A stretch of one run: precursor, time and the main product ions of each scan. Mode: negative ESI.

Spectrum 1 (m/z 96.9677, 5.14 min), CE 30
78.957=100%
79.955=1%
96.968=19%

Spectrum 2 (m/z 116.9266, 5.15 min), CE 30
59.012=2%
71.048=1%
72.007=2%
73.028=40%
74.023=3%
74.031=1%
99.007=4%
99.924=14%
100.924=1%
116.927=100%

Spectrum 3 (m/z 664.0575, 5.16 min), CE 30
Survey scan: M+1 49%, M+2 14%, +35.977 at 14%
187.970=4%
214.933=7%
215.940=4%
228.949=4%
230.952=16%
232.943=8%
237.019=9%
271.007=4%
312.981=5%
314.997=25%
358.987=100%
359.992=20%
542.056=4%
664.058=6%

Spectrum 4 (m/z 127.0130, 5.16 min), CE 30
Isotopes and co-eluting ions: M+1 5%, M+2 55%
82.028=23%
83.048=9%
84.043=6%
86.023=5%
127.013=100%

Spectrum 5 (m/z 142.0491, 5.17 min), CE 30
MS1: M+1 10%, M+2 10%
54.382=4%
70.852=5%
99.043=21%
99.080=5%
137.434=4%
142.049=100%

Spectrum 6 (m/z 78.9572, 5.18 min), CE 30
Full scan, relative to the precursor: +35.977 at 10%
63.961=3%
69.123=2%
78.957=100%

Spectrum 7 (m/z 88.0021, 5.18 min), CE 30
59.012=3%
60.991=100%
62.918=1%
65.067=2%
71.012=7%

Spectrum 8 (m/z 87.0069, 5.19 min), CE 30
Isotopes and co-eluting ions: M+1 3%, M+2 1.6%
53.205=2%
54.659=2%
57.303=2%
59.012=4%
69.617=3%
87.007=100%

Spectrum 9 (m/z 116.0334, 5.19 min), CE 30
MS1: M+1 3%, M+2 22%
59.012=6%
71.048=3%
72.044=3%
73.028=100%
74.023=6%
88.038=4%
98.023=4%
99.007=8%
99.924=25%
116.033=12%

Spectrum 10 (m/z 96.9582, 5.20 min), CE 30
78.957=100%
79.955=1%
96.958=43%

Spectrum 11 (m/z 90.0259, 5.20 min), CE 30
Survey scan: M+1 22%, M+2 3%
60.991=17%
61.995=11%
62.996=4%
78.940=2%
90.026=100%

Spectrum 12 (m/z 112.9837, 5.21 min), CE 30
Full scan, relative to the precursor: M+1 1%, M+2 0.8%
57.033=3%
68.994=100%
69.033=24%
71.012=2%
85.028=13%
86.023=2%
103.954=1%
112.984=2%

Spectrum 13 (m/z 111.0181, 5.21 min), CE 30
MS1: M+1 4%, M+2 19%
67.017=1%
67.028=1%
68.012=1%
83.012=1%
83.048=1%
84.043=1%
89.888=1%
111.018=100%

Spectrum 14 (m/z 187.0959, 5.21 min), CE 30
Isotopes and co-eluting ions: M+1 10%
59.012=5%
61.987=6%
97.064=5%
99.924=14%
115.919=7%
116.927=6%
125.095=100%
125.871=5%
126.099=6%
141.866=29%
157.862=4%
159.877=19%
169.085=4%
187.096=81%

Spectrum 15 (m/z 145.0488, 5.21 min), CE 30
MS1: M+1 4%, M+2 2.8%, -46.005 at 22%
56.025=27%
69.884=41%
69.888=30%
83.048=100%
94.095=21%
101.059=47%
102.054=34%
115.033=23%
118.028=28%
125.872=20%

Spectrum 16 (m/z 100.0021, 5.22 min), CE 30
55.017=6%
57.033=77%
59.012=17%
71.012=6%
71.029=3%
72.991=25%
73.028=35%
100.002=100%

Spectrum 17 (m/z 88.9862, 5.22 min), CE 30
59.012=3%
60.991=100%
70.013=3%
70.017=3%
71.012=4%
87.007=3%
88.986=70%

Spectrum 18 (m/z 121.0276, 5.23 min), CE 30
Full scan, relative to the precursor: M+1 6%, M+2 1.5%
61.987=1%
66.033=1%
94.028=17%
108.020=1%
121.028=100%

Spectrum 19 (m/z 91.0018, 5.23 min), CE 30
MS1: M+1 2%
60.991=38%
62.996=100%
65.013=42%

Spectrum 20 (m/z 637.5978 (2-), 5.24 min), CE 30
128.033=14%
143.044=20%
160.006=7%
254.077=13%
272.088=29%
304.061=7%
306.075=64%
307.078=8%
314.997=28%
358.986=100%
359.991=15%
611.141=39%
612.143=11%
664.053=19%

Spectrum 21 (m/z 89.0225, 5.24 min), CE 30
59.012=2%
60.991=44%
71.012=3%
87.007=2%
89.023=100%

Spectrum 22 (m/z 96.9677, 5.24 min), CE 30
78.957=100%
79.955=1%
96.968=17%

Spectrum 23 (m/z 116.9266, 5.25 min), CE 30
59.012=2%
71.048=1%
72.007=2%
73.028=48%
74.023=3%
74.031=1%
99.007=5%
99.924=13%
100.924=1%
116.927=100%

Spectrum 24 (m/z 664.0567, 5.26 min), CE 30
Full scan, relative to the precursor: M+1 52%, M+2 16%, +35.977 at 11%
214.933=8%
215.941=5%
228.949=5%
230.952=17%
232.944=7%
237.019=8%
256.967=3%
271.007=5%
281.010=4%
312.981=5%
314.997=25%
358.987=100%
359.992=20%
664.055=6%

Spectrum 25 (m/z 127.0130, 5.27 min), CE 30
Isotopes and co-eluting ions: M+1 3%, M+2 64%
71.012=3%
77.104=3%
82.028=26%
83.012=3%
83.049=4%
84.043=4%
85.028=5%
94.107=3%
127.013=100%

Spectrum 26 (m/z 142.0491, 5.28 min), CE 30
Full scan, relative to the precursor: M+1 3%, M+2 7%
50.526=4%
54.164=4%
70.854=6%
85.364=5%
88.443=6%
88.598=5%
96.834=5%
99.043=8%
104.247=5%
108.897=6%
142.049=100%

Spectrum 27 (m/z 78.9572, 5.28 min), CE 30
63.961=3%
68.250=5%
78.957=100%

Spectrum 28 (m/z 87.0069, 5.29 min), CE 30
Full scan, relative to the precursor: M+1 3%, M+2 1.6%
51.350=2%
52.136=2%
53.925=2%
57.444=2%
58.148=2%
59.012=2%
69.616=8%
70.311=2%
87.007=100%

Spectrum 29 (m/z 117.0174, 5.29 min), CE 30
59.012=4%
71.048=3%
72.007=6%
73.028=100%
74.023=9%
74.031=3%
99.007=9%
99.924=32%
100.924=4%
117.017=24%

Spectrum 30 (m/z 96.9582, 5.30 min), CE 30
78.957=100%
79.955=1%
96.958=45%

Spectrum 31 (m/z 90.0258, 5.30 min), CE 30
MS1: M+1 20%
60.991=18%
61.995=13%
62.996=4%
72.015=3%
90.026=100%

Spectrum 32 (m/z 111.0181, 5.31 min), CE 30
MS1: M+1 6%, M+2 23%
67.017=1%
67.028=1%
68.012=1%
75.985=1%
83.012=1%
83.048=1%
111.018=100%

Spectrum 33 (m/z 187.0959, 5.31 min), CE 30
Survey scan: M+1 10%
59.012=6%
87.924=3%
97.064=2%
99.924=16%
115.919=11%
116.927=7%
125.095=100%
126.099=5%
141.866=13%
143.897=2%
159.877=6%
159.890=3%
169.085=4%
187.096=85%

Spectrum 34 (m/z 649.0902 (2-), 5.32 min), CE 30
252.038=10%
298.039=7%
306.075=10%
310.035=50%
314.997=8%
326.041=14%
328.057=13%
342.012=36%
344.028=30%
358.987=31%
631.080=9%
633.124=21%
634.129=7%
649.091=100%

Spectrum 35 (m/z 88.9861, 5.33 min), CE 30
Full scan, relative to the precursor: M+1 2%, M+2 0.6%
59.012=2%
60.991=100%
71.012=4%
88.986=64%

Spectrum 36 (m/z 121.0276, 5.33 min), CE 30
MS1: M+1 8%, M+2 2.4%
66.033=1%
94.028=16%
108.020=1%
121.028=100%

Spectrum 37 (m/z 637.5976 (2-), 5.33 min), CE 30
128.033=17%
143.044=20%
179.044=9%
210.087=8%
254.077=15%
272.087=27%
306.075=62%
307.078=8%
314.997=28%
358.986=100%
359.990=16%
611.141=37%
612.145=9%
664.053=23%

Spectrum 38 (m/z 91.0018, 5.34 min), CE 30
51.065=43%
62.995=81%
65.013=100%
71.030=45%

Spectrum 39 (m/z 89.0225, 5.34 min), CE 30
59.012=1%
60.991=37%
71.012=3%
87.007=2%
89.023=100%

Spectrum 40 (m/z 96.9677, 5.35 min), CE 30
78.957=100%
79.955=2%
96.968=20%

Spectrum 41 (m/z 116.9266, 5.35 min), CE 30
59.012=3%
71.048=1%
72.007=2%
73.028=50%
74.023=4%
74.031=2%
99.007=5%
99.924=13%
100.924=1%
116.927=100%

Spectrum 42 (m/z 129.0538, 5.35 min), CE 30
58.028=19%
59.012=5%
61.987=27%
71.034=5%
73.028=4%
83.049=5%
85.028=100%
86.031=4%
86.059=41%
88.039=89%
101.023=45%
111.007=4%
112.039=26%
129.053=12%

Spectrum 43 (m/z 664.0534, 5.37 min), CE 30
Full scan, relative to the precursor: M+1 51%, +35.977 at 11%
214.933=7%
215.941=4%
228.950=5%
230.952=18%
232.944=8%
237.019=8%
256.967=4%
271.007=5%
281.009=4%
312.981=5%
314.997=28%
358.987=100%
359.993=20%
664.056=5%

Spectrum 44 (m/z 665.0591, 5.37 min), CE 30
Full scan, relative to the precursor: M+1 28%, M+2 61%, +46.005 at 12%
215.941=8%
230.952=64%
232.944=8%
237.019=6%
256.966=9%
262.946=7%
314.997=22%
316.000=14%
326.007=14%
358.987=70%
359.992=100%
360.988=16%
391.966=13%
665.061=45%

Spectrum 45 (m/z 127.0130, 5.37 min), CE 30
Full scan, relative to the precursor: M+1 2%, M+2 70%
82.028=20%
83.048=5%
84.044=6%
89.008=3%
127.013=100%

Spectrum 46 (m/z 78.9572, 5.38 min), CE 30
63.961=2%
69.165=3%
78.957=100%

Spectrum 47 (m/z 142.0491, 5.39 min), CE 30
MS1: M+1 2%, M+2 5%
59.012=7%
99.043=10%
142.049=100%

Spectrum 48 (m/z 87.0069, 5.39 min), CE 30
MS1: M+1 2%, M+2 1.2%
51.657=2%
55.666=2%
59.012=4%
69.615=4%
69.618=4%
74.701=2%
77.005=2%
87.007=100%

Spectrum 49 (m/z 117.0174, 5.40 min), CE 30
59.012=4%
71.048=3%
72.007=6%
73.028=100%
74.023=9%
74.031=4%
99.007=9%
99.924=28%
100.924=3%
117.017=24%

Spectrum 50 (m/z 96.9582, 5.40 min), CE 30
78.957=100%
79.955=1%
96.958=52%

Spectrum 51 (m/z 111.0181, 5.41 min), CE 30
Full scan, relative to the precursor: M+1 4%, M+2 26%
54.984=1%
67.017=2%
67.028=1%
68.012=1%
78.957=1%
83.012=1%
83.048=1%
111.018=100%

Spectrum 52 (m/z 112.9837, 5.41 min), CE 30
57.033=4%
68.994=100%
69.033=26%
71.012=8%
72.007=3%
85.027=20%
95.950=5%
112.984=5%

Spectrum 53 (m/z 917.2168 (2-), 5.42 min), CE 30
128.033=12%
143.044=15%
160.006=7%
179.044=5%
210.087=6%
254.077=14%
272.088=31%
304.059=8%
306.075=72%
307.078=7%
338.047=10%
611.142=100%
612.144=22%
613.142=7%

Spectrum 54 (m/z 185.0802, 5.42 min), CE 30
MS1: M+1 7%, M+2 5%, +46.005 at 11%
59.012=5%
87.923=4%
97.064=6%
99.924=16%
115.919=8%
116.927=6%
125.095=100%
126.099=7%
129.934=2%
141.126=1%
141.866=2%
143.069=1%
143.106=2%
169.085=5%

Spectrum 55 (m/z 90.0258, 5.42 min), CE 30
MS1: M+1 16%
60.991=16%
61.995=11%
62.996=4%
68.963=2%
90.026=100%

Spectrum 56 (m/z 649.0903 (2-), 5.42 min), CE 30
252.038=8%
306.075=8%
310.035=49%
314.997=11%
326.042=18%
328.058=16%
342.012=36%
344.028=26%
358.987=32%
359.991=8%
631.079=10%
633.124=20%
634.126=8%
649.091=100%

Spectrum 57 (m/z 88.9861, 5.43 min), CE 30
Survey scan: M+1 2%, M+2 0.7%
55.059=2%
60.991=100%
71.012=3%
87.007=3%
88.986=61%

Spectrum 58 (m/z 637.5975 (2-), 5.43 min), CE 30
128.033=16%
143.044=20%
210.087=8%
254.077=13%
272.088=27%
306.075=65%
307.078=7%
314.997=27%
338.047=8%
358.987=100%
359.990=16%
611.142=38%
612.145=9%
664.054=23%

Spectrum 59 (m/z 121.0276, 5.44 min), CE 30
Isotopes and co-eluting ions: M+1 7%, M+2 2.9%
66.033=1%
68.072=2%
93.032=1%
94.028=16%
108.020=1%
121.028=100%

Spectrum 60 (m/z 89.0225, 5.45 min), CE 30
59.012=2%
60.991=34%
71.012=3%
87.007=2%
89.023=100%

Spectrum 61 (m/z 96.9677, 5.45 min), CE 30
78.957=100%
79.955=2%
96.968=19%

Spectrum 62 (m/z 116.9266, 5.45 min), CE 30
59.012=3%
71.048=1%
72.007=3%
73.028=53%
74.023=4%
74.031=2%
99.007=4%
99.924=16%
100.924=2%
116.927=100%

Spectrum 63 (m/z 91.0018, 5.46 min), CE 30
62.996=100%

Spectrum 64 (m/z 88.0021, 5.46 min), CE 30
59.012=2%
60.991=100%
71.012=11%

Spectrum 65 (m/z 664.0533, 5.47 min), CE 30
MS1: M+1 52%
187.970=4%
214.933=7%
215.941=4%
228.950=4%
230.952=18%
232.944=6%
237.019=8%
271.008=5%
281.010=4%
312.980=4%
314.997=24%
358.987=100%
359.993=22%
664.058=7%

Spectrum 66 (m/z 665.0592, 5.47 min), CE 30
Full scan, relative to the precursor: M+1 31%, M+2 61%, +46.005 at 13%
214.933=6%
215.941=6%
230.952=65%
232.945=7%
256.966=8%
262.942=7%
314.997=20%
315.999=11%
326.007=13%
358.987=59%
359.992=100%
360.990=15%
391.966=12%
665.062=43%

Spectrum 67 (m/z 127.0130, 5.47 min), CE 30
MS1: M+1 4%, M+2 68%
60.985=3%
61.093=3%
82.028=23%
83.048=13%
84.044=16%
86.023=5%
127.013=100%

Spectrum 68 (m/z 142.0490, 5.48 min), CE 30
59.012=5%
96.944=4%
99.043=9%
142.049=100%

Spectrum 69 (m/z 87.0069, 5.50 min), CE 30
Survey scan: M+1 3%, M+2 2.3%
50.819=2%
55.400=2%
59.012=3%
59.268=2%
68.784=2%
68.860=2%
69.615=8%
69.619=2%
84.452=2%
87.007=100%

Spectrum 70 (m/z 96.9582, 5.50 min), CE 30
78.957=100%
79.955=2%
96.958=60%

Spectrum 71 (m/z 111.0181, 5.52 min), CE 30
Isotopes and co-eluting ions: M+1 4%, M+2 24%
67.017=1%
67.028=1%
68.012=1%
70.028=1%
84.007=1%
84.044=1%
111.018=100%

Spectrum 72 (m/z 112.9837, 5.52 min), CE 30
57.033=2%
68.994=100%
69.033=24%
71.012=2%
85.028=16%
95.951=4%
112.984=4%

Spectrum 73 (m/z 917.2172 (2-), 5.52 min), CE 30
128.033=12%
143.044=18%
160.006=8%
179.044=7%
210.087=7%
254.077=13%
272.088=30%
304.059=8%
306.075=75%
307.078=6%
338.047=10%
611.142=100%
612.144=21%
613.140=6%

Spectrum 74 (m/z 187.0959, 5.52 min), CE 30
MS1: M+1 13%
59.012=6%
87.923=2%
97.064=6%
99.924=15%
100.932=2%
115.919=8%
116.927=6%
125.095=100%
126.098=5%
141.867=2%
143.105=1%
159.891=1%
169.085=5%
187.096=84%

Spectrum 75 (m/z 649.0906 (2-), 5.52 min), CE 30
252.038=8%
306.075=7%
310.035=38%
314.997=8%
326.042=13%
328.058=14%
342.012=29%
344.028=24%
358.987=29%
359.990=7%
631.079=8%
633.123=21%
634.127=6%
649.091=100%

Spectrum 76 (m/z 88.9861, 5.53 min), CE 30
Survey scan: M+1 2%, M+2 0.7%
59.012=2%
60.991=100%
71.012=4%
87.007=3%
88.986=57%

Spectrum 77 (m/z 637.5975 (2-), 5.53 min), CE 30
128.033=14%
143.044=19%
160.005=8%
210.087=7%
237.019=7%
254.077=11%
272.088=27%
306.075=62%
314.997=25%
358.987=100%
359.990=16%
611.142=37%
612.144=9%
664.054=22%

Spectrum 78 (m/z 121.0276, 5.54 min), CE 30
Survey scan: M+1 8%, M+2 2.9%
66.033=1%
68.070=2%
68.074=1%
94.028=16%
108.020=1%
121.028=100%

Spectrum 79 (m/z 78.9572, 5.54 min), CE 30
63.961=4%
69.904=1%
69.907=1%
78.957=100%

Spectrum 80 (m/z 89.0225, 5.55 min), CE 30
59.012=1%
60.991=38%
71.012=3%
87.007=2%
89.023=100%

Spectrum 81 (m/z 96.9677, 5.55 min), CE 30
78.957=100%
79.956=1%
96.968=18%

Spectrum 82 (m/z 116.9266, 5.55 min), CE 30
59.012=2%
71.048=1%
72.007=3%
73.028=44%
74.023=3%
74.031=2%
99.007=4%
99.924=14%
100.924=1%
116.927=100%

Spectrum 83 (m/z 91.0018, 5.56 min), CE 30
60.991=77%
62.996=100%
65.013=88%

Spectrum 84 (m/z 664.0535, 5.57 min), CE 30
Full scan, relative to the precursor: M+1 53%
187.969=4%
214.933=7%
215.941=4%
228.950=5%
230.952=18%
232.944=7%
237.019=9%
271.007=5%
281.009=4%
312.980=4%
314.997=25%
358.987=100%
359.993=22%
664.056=6%

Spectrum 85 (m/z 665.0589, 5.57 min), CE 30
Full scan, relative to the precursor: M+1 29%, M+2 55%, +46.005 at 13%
214.933=6%
215.940=7%
230.952=59%
232.945=7%
256.965=5%
262.946=9%
314.997=19%
316.000=13%
326.007=13%
358.987=63%
359.992=100%
360.988=17%
391.965=13%
665.062=40%

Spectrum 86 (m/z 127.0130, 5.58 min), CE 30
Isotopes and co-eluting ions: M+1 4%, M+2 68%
67.881=4%
82.028=27%
83.048=7%
84.044=9%
85.028=8%
127.013=100%

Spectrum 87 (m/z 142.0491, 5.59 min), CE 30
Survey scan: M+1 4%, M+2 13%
86.942=4%
99.043=19%
114.054=6%
142.049=100%

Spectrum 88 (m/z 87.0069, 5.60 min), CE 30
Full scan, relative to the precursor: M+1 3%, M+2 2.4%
59.012=4%
69.617=10%
79.965=2%
87.007=100%

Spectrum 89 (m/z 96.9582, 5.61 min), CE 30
78.957=100%
79.955=1%
96.958=50%

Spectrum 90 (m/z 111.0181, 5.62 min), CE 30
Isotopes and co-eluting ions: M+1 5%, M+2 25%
67.017=1%
67.028=1%
68.012=1%
83.049=1%
111.018=100%

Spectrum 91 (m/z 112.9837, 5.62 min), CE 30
57.033=3%
68.994=100%
69.033=24%
70.028=2%
71.012=3%
72.007=2%
84.988=2%
85.028=22%
86.023=2%
104.957=2%
112.983=7%

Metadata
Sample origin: Homo sapiens
Study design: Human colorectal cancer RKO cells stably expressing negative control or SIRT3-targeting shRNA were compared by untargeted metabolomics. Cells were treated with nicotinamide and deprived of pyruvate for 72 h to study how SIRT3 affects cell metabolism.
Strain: RKO
Time: 72 h pyruvate deprivation
Genotype: wild type (negative control shRNA)
Method: negative mode, HSS T3 reversed phase
Material: colorectal cancer cells
Treatment: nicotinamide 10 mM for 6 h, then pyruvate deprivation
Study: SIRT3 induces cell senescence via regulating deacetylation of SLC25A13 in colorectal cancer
